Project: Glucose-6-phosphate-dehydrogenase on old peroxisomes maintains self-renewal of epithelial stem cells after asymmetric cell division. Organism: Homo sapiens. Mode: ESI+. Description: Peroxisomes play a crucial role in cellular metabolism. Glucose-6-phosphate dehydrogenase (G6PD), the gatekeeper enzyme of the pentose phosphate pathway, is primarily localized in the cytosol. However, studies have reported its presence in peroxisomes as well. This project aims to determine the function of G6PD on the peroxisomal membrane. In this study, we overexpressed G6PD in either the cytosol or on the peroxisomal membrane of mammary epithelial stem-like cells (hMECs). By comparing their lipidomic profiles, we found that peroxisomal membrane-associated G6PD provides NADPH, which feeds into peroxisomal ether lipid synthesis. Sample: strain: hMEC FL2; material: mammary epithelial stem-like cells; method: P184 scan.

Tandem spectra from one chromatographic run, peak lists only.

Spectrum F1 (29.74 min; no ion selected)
- major, above 33% of base peak: 970.5000, 939.8000, 886.6000, 793.7000, 753.9000, 568.2000, 537.3000, 529.5000, 409.0000, 400.3000

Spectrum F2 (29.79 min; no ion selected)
- major, above 33% of base peak: 990.4000, 822.5000, 791.6000, 762.6000, 758.9000, 720.6000, 663.4000, 654.6000, 632.4000, 496.6000

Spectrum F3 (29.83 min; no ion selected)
- major, above 33% of base peak: 846.9000, 771.7000, 758.4000, 740.8000, 665.6000, 612.5000, 506.5000, 484.4000, 431.3000, 409.2000

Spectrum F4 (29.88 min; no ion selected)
- major, above 33% of base peak: 884.5000, 875.7000, 800.5000, 753.3000, 672.3000, 552.9000, 496.5000, 447.0000, 424.8000, 402.7000

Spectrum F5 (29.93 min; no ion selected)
- major, above 33% of base peak: 886.7000, 881.0000, 833.8000, 811.6000, 706.8000, 705.5000, 652.6000, 586.2000, 555.3000, 457.9000

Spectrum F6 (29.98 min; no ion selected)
- major, above 33% of base peak: 902.3000, 849.3000, 818.4000, 796.2000, 774.0000, 743.2000, 592.8000, 562.0000, 539.9000, 433.8000

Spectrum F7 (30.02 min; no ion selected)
- major, above 33% of base peak: 970.8000, 940.0000, 917.8000, 886.9000, 864.7000, 800.6000, 759.0000, 608.3000, 511.1000, 427.2000

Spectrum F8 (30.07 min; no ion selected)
- major, above 33% of base peak: 899.6000, 839.1000, 818.3000, 809.5000, 765.3000, 712.7000, 628.3000, 597.4000, 451.5000, 429.4000

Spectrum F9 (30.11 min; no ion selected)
- major, above 33% of base peak: 956.5000, 864.9000, 817.8000, 736.7000, 728.4000, 683.7000, 662.7000, 661.5000, 546.7000, 418.4000

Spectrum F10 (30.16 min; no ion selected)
- major, above 33% of base peak: 982.2000, 802.0000, 792.1000, 787.1000, 760.7000, 739.0000, 686.0000, 526.9000, 473.8000, 451.7000

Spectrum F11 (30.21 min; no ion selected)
- major, above 33% of base peak: 895.9000, 767.7000, 758.7000, 736.8000, 732.9000, 714.7000, 652.9000, 577.8000, 458.4000, 436.2000

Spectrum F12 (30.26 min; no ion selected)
- major, above 33% of base peak: 827.5000, 818.9000, 743.6000, 659.7000, 637.5000, 599.7000, 562.3000, 548.1000, 500.4000, 419.4000
